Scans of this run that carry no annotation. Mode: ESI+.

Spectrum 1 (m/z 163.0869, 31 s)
**vs, >70%** 163.0874
**m, 10-30%** 136.0837, 145.0578, 110.0639, 139.9773, 158.0105

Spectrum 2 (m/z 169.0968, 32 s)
**vs, >70%** 169.0991
**m, 10-30%** 154.0445, 135.0887
**w, <10%** 139.9812, 130.0995, 152.0839, 158.0124, 126.9633, 130.9783

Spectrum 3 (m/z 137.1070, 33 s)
**vs, >70%** 137.1090
**w, <10%** 97.9904, 119.0229

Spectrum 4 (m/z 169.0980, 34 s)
**vs, >70%** 169.0984
**m, 10-30%** 151.0883, 108.0827, 125.1101
**w, <10%** 108.0423, 110.9113, 130.9996, 116.0687

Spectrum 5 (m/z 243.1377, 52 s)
**vs, >70%** 221.0339, 239.0443, 165.0396, 226.1107, 93.0448, 164.1064
**s, 30-70%** 161.9883, 204.0096, 230.0651, 227.0842

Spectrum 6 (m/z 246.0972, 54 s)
**vs, >70%** 227.0831, 246.0965
**s, 30-70%** 228.0855
**m, 10-30%** 216.1372, 133.0545, 132.0432, 227.1382, 173.0680, 223.0371, 211.0462

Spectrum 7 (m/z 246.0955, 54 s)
**vs, >70%** 227.0792, 246.0975
**m, 10-30%** 187.1332, 173.0623, 187.0167, 114.9719, 228.0919, 104.0526, 196.9383, 171.0582

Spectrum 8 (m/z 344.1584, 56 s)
**vs, >70%** 201.1036
**m, 10-30%** 344.1592, 84.0441, 300.1699, 262.8873
**w, <10%** 179.1230, 105.0336, 107.0511, 229.0854, 282.1609

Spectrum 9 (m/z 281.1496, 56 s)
**vs, >70%** 136.0765
**s, 30-70%** 281.1522
**m, 10-30%** 182.0785, 276.0014, 137.0776, 236.1432, 148.0365, 220.0874
**w, <10%** 191.9714, 120.0839

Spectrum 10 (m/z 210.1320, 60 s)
**vs, >70%** 163.1273
**s, 30-70%** 210.1350, 185.9613
**m, 10-30%** 134.0929, 115.0368, 175.9446, 186.9330, 121.0382, 188.0217, 191.1215

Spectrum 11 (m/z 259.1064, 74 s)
**vs, >70%** 259.1082
**m, 10-30%** 241.1022
**w, <10%** 215.1180, 173.0742, 242.2020, 195.1403, 230.0765, 230.1305, 207.0395, 84.0822

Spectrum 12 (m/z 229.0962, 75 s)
**vs, >70%** 229.0947
**m, 10-30%** 211.0901, 163.9415, 175.0708, 174.9761, 114.0655
**w, <10%** 163.9107, 119.0877, 116.0991, 142.9970

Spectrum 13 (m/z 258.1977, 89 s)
**vs, >70%** 240.1522
**s, 30-70%** 121.0279, 81.0361, 173.1321
**m, 10-30%** 241.1174, 89.0577, 239.1536, 213.0044, 237.8594, 178.9829

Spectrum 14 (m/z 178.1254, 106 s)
**vs, >70%** 178.1261
**m, 10-30%** 119.0489
**w, <10%** 149.1084, 120.0532, 167.0217, 87.0434, 146.9574

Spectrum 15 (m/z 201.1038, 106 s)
**vs, >70%** 201.1025
**m, 10-30%** 158.9606
**w, <10%** 128.9488, 176.9727, 173.0708, 114.9725, 159.1539, 159.0093, 143.0660, 154.9570

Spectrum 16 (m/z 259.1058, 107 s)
**vs, >70%** 259.1094
**s, 30-70%** 241.0981
**m, 10-30%** 242.1001
**w, <10%** 172.0604, 168.0664, 237.0494, 152.9812, 211.0863, 198.0806, 171.0539

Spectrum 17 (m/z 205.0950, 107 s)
**vs, >70%** 205.0965
**m, 10-30%** 133.0845
**w, <10%** 157.9736, 194.9967, 192.0390, 111.0937, 121.0784, 186.0754, 187.1208, 125.0695

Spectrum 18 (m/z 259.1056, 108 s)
**vs, >70%** 259.1082
**s, 30-70%** 241.0974
**m, 10-30%** 242.1021
**w, <10%** 213.1732, 115.0875, 217.0248, 243.1082, 200.0489, 196.9339, 197.1178

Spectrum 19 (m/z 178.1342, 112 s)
**vs, >70%** 149.1054, 119.0467
**s, 30-70%** 91.0545, 119.0771, 114.9699, 161.1040, 110.0594, 131.0009, 86.0951, 150.1100

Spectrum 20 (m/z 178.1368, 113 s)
**vs, >70%** 149.1063
**s, 30-70%** 119.0441, 155.9708, 100.9970, 162.9745, 131.0025
**m, 10-30%** 133.0742, 167.0281, 146.9612, 106.0592

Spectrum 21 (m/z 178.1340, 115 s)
**vs, >70%** 178.1302
**m, 10-30%** 149.1066
**w, <10%** 162.9927, 162.1140, 114.9711, 120.0505, 149.0153, 158.9617, 121.0612, 119.0511

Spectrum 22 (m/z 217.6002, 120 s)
**vs, >70%** 177.0821
**s, 30-70%** 142.0958, 195.1014, 97.0776, 84.9593, 199.0857, 178.0829, 200.0983, 114.0784, 198.0888

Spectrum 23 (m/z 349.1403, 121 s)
**vs, >70%** 261.1581
**s, 30-70%** 244.1339, 216.1041
**m, 10-30%** 305.1492, 262.1611, 200.1063, 161.0497, 245.1324, 173.0775, 203.0898

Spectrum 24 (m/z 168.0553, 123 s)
**vs, >70%** 168.0549
**s, 30-70%** 126.0429, 139.0518
**m, 10-30%** 148.0549, 84.9590, 135.0474
**w, <10%** 86.9356, 138.9928, 155.0477, 134.0316

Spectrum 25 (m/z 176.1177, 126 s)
**vs, >70%** 176.1194
**w, <10%** 149.1039, 166.0667, 159.0918, 153.0195, 174.1044

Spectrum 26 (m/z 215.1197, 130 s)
**vs, >70%** 215.1171
**m, 10-30%** 197.1067
**w, <10%** 198.1144, 137.9662, 173.0683, 146.0500, 175.0635, 133.9278, 137.0997, 196.0931

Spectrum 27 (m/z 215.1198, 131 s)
**vs, >70%** 215.1188
**m, 10-30%** 195.0944, 198.1078, 174.0808, 197.1089
**w, <10%** 199.0934, 173.0709, 176.9485, 193.1221, 196.8452

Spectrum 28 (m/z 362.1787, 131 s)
**vs, >70%** 362.1801
**m, 10-30%** 244.1354, 216.8599, 166.0873
**w, <10%** 360.1519, 198.0948, 172.0751, 228.9532, 159.0924, 185.0788

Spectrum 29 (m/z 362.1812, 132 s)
**vs, >70%** 362.1815
**m, 10-30%** 198.1060, 140.0752, 230.0608
**w, <10%** 130.0652, 102.0571, 167.1190, 199.0921, 154.0695, 82.0254

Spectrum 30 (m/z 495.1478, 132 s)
**vs, >70%** 495.1507
**m, 10-30%** 415.3444, 434.2574, 260.1552, 133.1034, 424.0010, 449.9973, 286.7561, 462.4515
**w, <10%** 192.9243

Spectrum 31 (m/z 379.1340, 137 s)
**vs, >70%** 377.1410
**s, 30-70%** 379.1320
**m, 10-30%** 319.1364
**w, <10%** 277.0964, 251.0787, 320.1366, 181.0334

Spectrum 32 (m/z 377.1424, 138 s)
**vs, >70%** 377.1419
**m, 10-30%** 319.1356
**w, <10%** 86.0977, 177.0499, 87.1017, 163.0992, 200.1395, 297.2012, 202.1360, 320.1059

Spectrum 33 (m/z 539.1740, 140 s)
**vs, >70%** 539.1755
**m, 10-30%** 419.2233, 371.0814, 536.2307, 178.1287, 412.1938, 356.0200, 437.2482, 259.9494, 378.1544

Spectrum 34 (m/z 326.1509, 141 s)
**vs, >70%** 178.1106
**s, 30-70%** 326.1540
**m, 10-30%** 150.0799, 177.1006, 179.1055, 133.0839, 151.0882
**w, <10%** 215.0336, 116.0726, 197.0536

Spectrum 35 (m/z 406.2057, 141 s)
**vs, >70%** 406.2052
**m, 10-30%** 230.1235
**w, <10%** 86.0960, 198.0876, 129.1077, 96.0822, 162.9484, 308.0386, 353.6971, 227.2072

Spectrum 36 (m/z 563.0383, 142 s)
**vs, >70%** 293.0146
**m, 10-30%** 294.0130, 311.0228
**w, <10%** 295.0111, 312.1501, 156.0108, 481.2570, 239.1481

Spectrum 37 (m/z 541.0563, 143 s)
**vs, >70%** 271.0319
**s, 30-70%** 156.0122
**m, 10-30%** 272.0326
**w, <10%** 273.0298, 157.0132

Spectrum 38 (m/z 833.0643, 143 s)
**vs, >70%** 293.0134
**m, 10-30%** 294.0174, 295.0102, 563.0409
**w, <10%** 311.0240

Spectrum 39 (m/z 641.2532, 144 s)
**vs, >70%** 371.2279
**m, 10-30%** 372.2310, 133.0855, 89.0592, 271.0320, 156.0115
**w, <10%** 177.1130, 272.0384

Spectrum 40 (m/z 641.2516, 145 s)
**vs, >70%** 371.2274
**m, 10-30%** 372.2338, 89.0595, 271.0337, 177.1151, 133.0855, 156.0118
**w, <10%** 373.2305

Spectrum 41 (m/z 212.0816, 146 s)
**vs, >70%** 212.0816
**s, 30-70%** 183.0793
**m, 10-30%** 139.0522, 148.0565
**w, <10%** 168.0565, 150.0303, 97.9420, 166.0941, 181.0595, 161.0655

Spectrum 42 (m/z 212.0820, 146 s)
**vs, >70%** 212.0816
**m, 10-30%** 183.0788, 170.0560, 195.1199, 205.9720
**w, <10%** 139.0538, 126.0428, 161.0661, 119.0013, 149.0580

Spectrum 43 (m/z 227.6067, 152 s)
**vs, >70%** 205.0934, 161.0650
**s, 30-70%** 207.0538, 183.0802
**m, 10-30%** 163.0304, 181.0369, 145.0171, 174.0743, 189.0423, 117.0362

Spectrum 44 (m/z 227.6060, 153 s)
**vs, >70%** 205.0928
**s, 30-70%** 183.0807, 161.0671, 207.0542
**m, 10-30%** 163.0284, 184.0790
**w, <10%** 160.8964, 145.0191, 156.0537, 197.9048

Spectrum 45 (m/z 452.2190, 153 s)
**vs, >70%** 452.2196
**s, 30-70%** 393.2097
**w, <10%** 394.2170

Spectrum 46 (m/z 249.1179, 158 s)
**vs, >70%** 249.1187
**m, 10-30%** 207.0555, 227.1040
**w, <10%** 161.0660, 145.0183, 205.0936, 233.0712, 189.0425, 196.0842, 174.0767

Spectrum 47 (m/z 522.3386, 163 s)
**vs, >70%** 503.3063, 520.3332
**s, 30-70%** 133.0858, 89.0596
**m, 10-30%** 177.1120, 504.3087
**w, <10%** 221.1393, 505.3110, 522.3365

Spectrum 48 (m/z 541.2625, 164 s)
**vs, >70%** 541.2630
**w, <10%** 539.2667, 246.0779, 384.8700, 490.2001, 530.2424, 363.1676, 429.2833, 247.0931, 436.7034

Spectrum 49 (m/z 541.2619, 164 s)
**vs, >70%** 539.2666
**s, 30-70%** 541.2627
**m, 10-30%** 481.2621

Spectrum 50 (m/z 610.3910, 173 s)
**vs, >70%** 608.3847
**s, 30-70%** 591.3588, 89.0598, 133.0858
**m, 10-30%** 592.3600, 177.1129
**w, <10%** 610.3914, 87.0436

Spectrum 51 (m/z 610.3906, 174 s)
**vs, >70%** 608.3853
**s, 30-70%** 591.3593, 89.0596, 133.0857
**m, 10-30%** 177.1126, 592.3610
**w, <10%** 610.3904

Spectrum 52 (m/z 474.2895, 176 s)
**vs, >70%** 87.0442
**s, 30-70%** 474.2922
**m, 10-30%** 133.0879, 457.2676, 265.1564, 219.1199
**w, <10%** 417.1919, 177.1129, 231.1649, 186.0056

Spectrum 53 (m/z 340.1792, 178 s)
**vs, >70%** 340.1794
**w, <10%** 338.1726, 89.0599, 178.1112, 188.1060, 338.6725, 213.9554, 251.0843, 90.0639, 337.6653

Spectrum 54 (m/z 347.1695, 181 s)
**vs, >70%** 347.1700
**m, 10-30%** 131.0686, 107.0496, 338.1505, 108.9662
**w, <10%** 206.0286, 86.0960, 324.1273, 150.1212, 155.0992

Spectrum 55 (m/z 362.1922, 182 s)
**vs, >70%** 362.1927
**w, <10%** 89.0594, 133.0847, 144.0777, 166.0891, 207.0555, 359.6880, 360.1846, 221.1356, 145.0797

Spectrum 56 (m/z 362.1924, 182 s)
**vs, >70%** 362.1934
**w, <10%** 360.1848, 359.6863, 133.0870, 89.0578, 188.1055, 210.1174, 144.0770, 177.1161, 134.0876

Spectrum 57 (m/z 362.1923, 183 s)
**vs, >70%** 362.1913
**w, <10%** 166.0901, 89.0597, 177.1130, 133.0868, 360.2005, 144.0779, 244.0957, 126.0274, 353.1522

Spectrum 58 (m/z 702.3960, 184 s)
**vs, >70%** 702.3969
**w, <10%** 644.0113, 699.4612, 240.9871, 596.1921, 700.6605, 145.1011, 643.3035, 655.3248, 699.2502

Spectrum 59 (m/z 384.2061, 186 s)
**vs, >70%** 384.2064
**m, 10-30%** 381.6958
**w, <10%** 89.0616, 133.0856, 166.0909, 177.1126, 221.1387, 175.0963, 188.1068, 382.1945

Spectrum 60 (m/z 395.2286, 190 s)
**vs, >70%** 89.0595, 133.0850
**s, 30-70%** 166.0916
**m, 10-30%** 177.1123, 210.1198, 144.0782, 221.1394
**w, <10%** 188.1041, 80.0539, 265.1754

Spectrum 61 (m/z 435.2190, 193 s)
**vs, >70%** 435.2202
**m, 10-30%** 133.0857, 177.1124, 89.0592, 195.0920, 144.0816
**w, <10%** 257.1060, 432.7166, 221.1393, 433.2057

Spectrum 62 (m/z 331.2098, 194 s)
**vs, >70%** 331.2096
**m, 10-30%** 329.1945
**w, <10%** 109.1023, 120.0759, 174.0931, 253.0980, 315.1092, 175.1201, 172.0484, 218.9805

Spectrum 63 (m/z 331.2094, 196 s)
**vs, >70%** 331.2083
**m, 10-30%** 329.1918
**w, <10%** 329.1450, 83.0527, 155.0820, 257.1161, 187.1757, 314.1446, 277.0922, 287.0924

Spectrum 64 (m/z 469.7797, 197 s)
**vs, >70%** 133.0852, 89.0587
**s, 30-70%** 177.1124, 188.1026, 254.1404, 221.1383
**m, 10-30%** 166.0898, 210.1164, 461.2679, 461.7718

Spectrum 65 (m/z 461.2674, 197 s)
**vs, >70%** 89.0597, 133.0851
**s, 30-70%** 177.1128, 166.0905, 188.1043
**m, 10-30%** 221.1390, 210.1161, 155.1012, 199.1262, 144.0778

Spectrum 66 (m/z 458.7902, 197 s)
**vs, >70%** 89.0596
**s, 30-70%** 133.0852, 177.1145
**m, 10-30%** 166.0890, 221.1398, 457.2325, 155.1021, 243.1515, 188.1024, 144.0772

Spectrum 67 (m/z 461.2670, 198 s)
**vs, >70%** 89.0598, 133.0856
**s, 30-70%** 177.1132, 166.0898
**m, 10-30%** 221.1396, 144.0746, 199.1250, 155.1007, 134.0887, 188.1048

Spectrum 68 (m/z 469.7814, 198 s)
**vs, >70%** 89.0589, 133.0844
**s, 30-70%** 177.1128, 188.1053, 210.1197, 461.2686, 254.1416, 221.1427
**m, 10-30%** 144.0794, 469.7762

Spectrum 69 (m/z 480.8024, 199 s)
**vs, >70%** 89.0590, 479.2465, 133.0855
**s, 30-70%** 177.1125
**m, 10-30%** 188.1018, 232.1298, 221.1400, 166.0897, 199.1247, 472.2965

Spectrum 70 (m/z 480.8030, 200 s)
**vs, >70%** 89.0598
**s, 30-70%** 133.0851, 177.1127
**m, 10-30%** 479.2490, 166.0900, 144.0762, 210.1155, 221.1385, 199.1261, 188.1008

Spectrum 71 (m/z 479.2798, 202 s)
**vs, >70%** 177.1146
**s, 30-70%** 243.1526, 133.0871, 89.0577
**m, 10-30%** 199.1251, 102.0687, 155.0976, 440.2307, 479.2769, 472.2950

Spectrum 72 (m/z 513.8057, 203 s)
**vs, >70%** 89.0598, 133.0854, 177.1122, 505.2954
**s, 30-70%** 254.1428, 505.7943, 144.0773, 232.1303, 502.8172
**m, 10-30%** 265.1620

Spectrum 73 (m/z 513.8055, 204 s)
**vs, >70%** 133.0868, 89.0594
**s, 30-70%** 505.2978, 188.1051, 210.1155, 177.1125, 505.7900
**m, 10-30%** 232.1288, 276.1555, 513.8042

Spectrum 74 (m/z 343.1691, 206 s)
**vs, >70%** 343.1734
**w, <10%** 206.0463, 145.0693, 176.9403, 200.1023, 235.9642, 333.8855, 253.0784, 139.0784, 318.1298

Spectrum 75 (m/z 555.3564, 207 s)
**vs, >70%** 549.3149, 133.0881, 89.0594
**s, 30-70%** 177.1140, 166.0900, 549.8226, 547.8470, 547.3414, 144.0763, 546.8440

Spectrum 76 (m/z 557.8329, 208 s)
**vs, >70%** 133.0869, 557.8334, 549.3164
**s, 30-70%** 89.0599, 549.8262, 177.1131, 144.0770
**m, 10-30%** 546.8485, 547.3445, 221.1383

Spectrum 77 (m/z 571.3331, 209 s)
**vs, >70%** 89.0597
**s, 30-70%** 133.0869, 177.1139
**m, 10-30%** 221.1391, 144.0765, 166.0917, 155.0989, 188.1055, 232.1314
**w, <10%** 254.1451

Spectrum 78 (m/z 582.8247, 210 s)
**vs, >70%** 582.8251
**m, 10-30%** 579.8384, 89.0609, 210.1153, 571.3341, 580.3416, 177.1130, 133.0857, 571.8312, 579.3134

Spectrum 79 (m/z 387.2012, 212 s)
**vs, >70%** 387.1986
**m, 10-30%** 89.0587
**w, <10%** 133.0844, 214.1261, 106.0798, 137.0562, 129.0663, 191.9984, 192.9849, 244.1223

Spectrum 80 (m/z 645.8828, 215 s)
**vs, >70%** 645.8826, 133.0867
**s, 30-70%** 89.0594, 643.9113, 637.8663, 643.4110
**m, 10-30%** 634.8926, 254.1473, 177.1109, 134.0899

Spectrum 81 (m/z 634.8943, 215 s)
**vs, >70%** 133.0856, 89.0601
**s, 30-70%** 177.1115, 633.3401, 166.0924
**m, 10-30%** 276.1496, 87.0421, 309.1939, 199.1277, 241.1429

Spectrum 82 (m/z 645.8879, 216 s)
**vs, >70%** 133.0873, 89.0599, 177.1121, 645.8875
**s, 30-70%** 221.1346
**m, 10-30%** 644.0165, 643.9072, 243.1526, 637.8665, 643.4058

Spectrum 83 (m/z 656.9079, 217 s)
**vs, >70%** 133.0842, 655.3547
**s, 30-70%** 89.0599
**m, 10-30%** 177.1136, 656.9145, 117.0920, 155.0957, 221.1375, 194.0800, 265.1622

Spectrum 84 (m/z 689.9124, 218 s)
**vs, >70%** 689.9124, 133.0870
**s, 30-70%** 687.4326, 678.9154, 681.4039, 687.9404, 144.0767
**m, 10-30%** 679.4249, 687.8967, 177.1152

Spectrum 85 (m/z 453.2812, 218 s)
**vs, >70%** 177.1134, 89.0594
**s, 30-70%** 133.0867, 80.0565, 102.0683, 199.1224
**m, 10-30%** 155.0988, 166.0895, 124.0819, 188.1006

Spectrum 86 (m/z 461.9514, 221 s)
**vs, >70%** 89.0611, 133.0850
**s, 30-70%** 177.1099, 80.0551, 146.0947
**m, 10-30%** 155.0992, 124.0788, 134.0899, 460.2333, 309.1831

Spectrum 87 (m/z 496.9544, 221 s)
**vs, >70%** 89.0602
**s, 30-70%** 133.0849, 144.0768, 232.1257, 177.1098
**m, 10-30%** 166.0915, 188.1050, 396.3248, 199.1219, 175.0939

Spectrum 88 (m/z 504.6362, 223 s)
**vs, >70%** 89.0604, 133.0874
**s, 30-70%** 177.1120, 188.1021, 144.0766
**m, 10-30%** 155.1008, 131.0723, 276.1526, 232.1205, 199.1232

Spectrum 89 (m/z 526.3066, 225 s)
**vs, >70%** 89.0596
**s, 30-70%** 133.0859, 144.0753, 188.1019, 177.1171
**m, 10-30%** 221.1352, 215.1305, 102.0679, 320.1783, 199.1213

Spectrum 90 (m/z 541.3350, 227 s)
**vs, >70%** 89.0587
**s, 30-70%** 177.1109, 133.0844
**m, 10-30%** 215.1278, 124.0812, 243.1541, 210.1138, 188.1029, 144.0769, 221.1367

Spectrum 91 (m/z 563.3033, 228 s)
**vs, >70%** 563.3004
**s, 30-70%** 177.1121, 133.0853
**m, 10-30%** 166.0898, 124.0814, 89.0592
**w, <10%** 555.2601, 282.9825, 560.7816, 241.0717

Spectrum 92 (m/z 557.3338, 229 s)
**vs, >70%** 133.0849, 89.0610
**s, 30-70%** 221.1399, 188.1009, 102.0684, 168.1058, 177.1134
**m, 10-30%** 87.0423, 103.0391, 178.1170

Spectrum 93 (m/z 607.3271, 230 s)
**vs, >70%** 607.3339
**w, <10%** 276.1543, 187.1151, 355.3873, 272.8212, 360.0027, 166.9883, 342.2297, 170.1204, 183.0767

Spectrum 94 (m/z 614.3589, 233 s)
**vs, >70%** 133.0867
**s, 30-70%** 89.0601
**m, 10-30%** 177.1143, 124.0790, 188.1008, 190.1242, 166.0882, 243.1495, 614.3618
**w, <10%** 283.1807

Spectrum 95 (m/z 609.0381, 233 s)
**vs, >70%** 133.0851, 177.1129
**s, 30-70%** 89.0594, 221.1422, 124.0809
**m, 10-30%** 243.1509, 102.0678, 166.0905, 155.0985, 199.1263

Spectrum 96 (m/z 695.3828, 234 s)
**vs, >70%** 695.3806
**w, <10%** 133.0870, 317.6898, 692.4365, 693.3810, 486.2101, 180.1129, 267.1877, 507.2907, 514.3010

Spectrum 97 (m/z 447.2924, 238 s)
**vs, >70%** 447.2936
**m, 10-30%** 428.3158, 429.3214
**w, <10%** 430.3253, 445.2255, 153.1219, 351.0793, 313.0135, 266.9178, 426.8654

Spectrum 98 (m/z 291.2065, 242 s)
**vs, >70%** 291.2065
**m, 10-30%** 161.0997, 135.0107, 148.0688
**w, <10%** 107.0861, 151.0919, 228.9115, 278.0718, 186.1349, 114.0887

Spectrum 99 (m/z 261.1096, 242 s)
**vs, >70%** 182.1149, 86.0971, 84.0428
**s, 30-70%** 237.9787, 184.9228, 214.2144, 216.9708

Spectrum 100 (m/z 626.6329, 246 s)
**vs, >70%** 623.0325
**s, 30-70%** 624.0291
**m, 10-30%** 89.0596, 177.1134, 541.0062, 245.9378, 247.9307
**w, <10%** 199.1321, 289.9431, 479.0044

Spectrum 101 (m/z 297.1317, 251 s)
**vs, >70%** 297.1326
**m, 10-30%** 237.1124, 95.0842, 295.1537
**w, <10%** 184.9956, 276.1142, 175.1105, 267.8794, 235.1240, 208.9683

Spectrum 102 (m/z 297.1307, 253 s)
**vs, >70%** 297.1299
**m, 10-30%** 295.1509
**w, <10%** 215.1314, 95.0832, 237.1137, 235.1312, 278.9981, 225.0140, 96.0907, 287.1172

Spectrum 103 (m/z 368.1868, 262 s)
**vs, >70%** 174.0240, 132.0103, 155.1378, 322.1961, 227.1534, 247.0958, 147.1159, 194.0456, 193.1234
**s, 30-70%** 175.0069

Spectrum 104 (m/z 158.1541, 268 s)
**vs, >70%** 158.1559
**w, <10%** 115.9667, 128.9523

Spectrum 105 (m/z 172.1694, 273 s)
**vs, >70%** 172.1719
**w, <10%** 165.9576, 130.9628, 154.1120

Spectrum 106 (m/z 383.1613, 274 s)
**vs, >70%** 381.1871
**m, 10-30%** 321.1698, 121.1040, 79.0532
**w, <10%** 323.1432, 123.0797, 161.1297, 93.0712, 322.1724, 329.1399

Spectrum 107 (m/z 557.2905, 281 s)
**vs, >70%** 557.2957
**m, 10-30%** 270.1039, 395.0243, 180.1000, 351.1849, 232.0154, 265.0581
**w, <10%** 255.0863, 533.0054, 131.0704

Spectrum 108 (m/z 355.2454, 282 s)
**vs, >70%** 355.2407
**w, <10%** 219.0662, 177.1313, 288.8291, 316.1451, 230.1424, 295.9269, 97.1005, 99.9855, 127.0777

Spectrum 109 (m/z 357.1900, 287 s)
**vs, >70%** 357.1866
**m, 10-30%** 281.1837, 355.2457, 121.1063
**w, <10%** 99.9874, 93.0595, 113.0972, 231.0859, 121.0791, 219.1209

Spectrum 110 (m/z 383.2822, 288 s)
**vs, >70%** 171.1378
**m, 10-30%** 365.2533, 172.1420

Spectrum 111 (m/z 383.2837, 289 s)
**vs, >70%** 171.1388
**m, 10-30%** 172.1420
**w, <10%** 365.2549

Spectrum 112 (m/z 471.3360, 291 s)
**vs, >70%** 171.1384
**m, 10-30%** 453.3055, 172.1415

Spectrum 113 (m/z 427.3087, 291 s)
**vs, >70%** 171.1377
**m, 10-30%** 409.2821, 172.1428

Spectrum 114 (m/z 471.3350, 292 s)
**vs, >70%** 171.1382
**m, 10-30%** 453.3066, 172.1424
**w, <10%** 454.3081

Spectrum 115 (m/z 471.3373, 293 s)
**vs, >70%** 171.1386
**m, 10-30%** 453.3036
**w, <10%** 172.1418, 89.0591

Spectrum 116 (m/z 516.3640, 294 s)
**vs, >70%** 171.1385
**m, 10-30%** 514.3582, 497.3331, 172.1419
**w, <10%** 133.0855

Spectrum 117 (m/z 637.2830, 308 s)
**vs, >70%** 637.2822
**m, 10-30%** 457.2156, 313.2653, 577.2555, 319.1998, 255.1745
**w, <10%** 303.6875, 131.0829, 613.0168, 200.1786

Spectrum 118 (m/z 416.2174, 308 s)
**vs, >70%** 119.0850
**m, 10-30%** 135.0791, 120.0907, 147.0661
**w, <10%** 414.3224, 133.0677, 389.1879, 414.2427, 391.1469, 201.1183

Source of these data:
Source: Homo sapiens
Acquired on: maXis
Study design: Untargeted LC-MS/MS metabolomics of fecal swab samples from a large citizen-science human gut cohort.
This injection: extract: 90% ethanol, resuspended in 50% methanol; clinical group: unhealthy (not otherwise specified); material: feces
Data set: AmericanGut3K dataset
Accession: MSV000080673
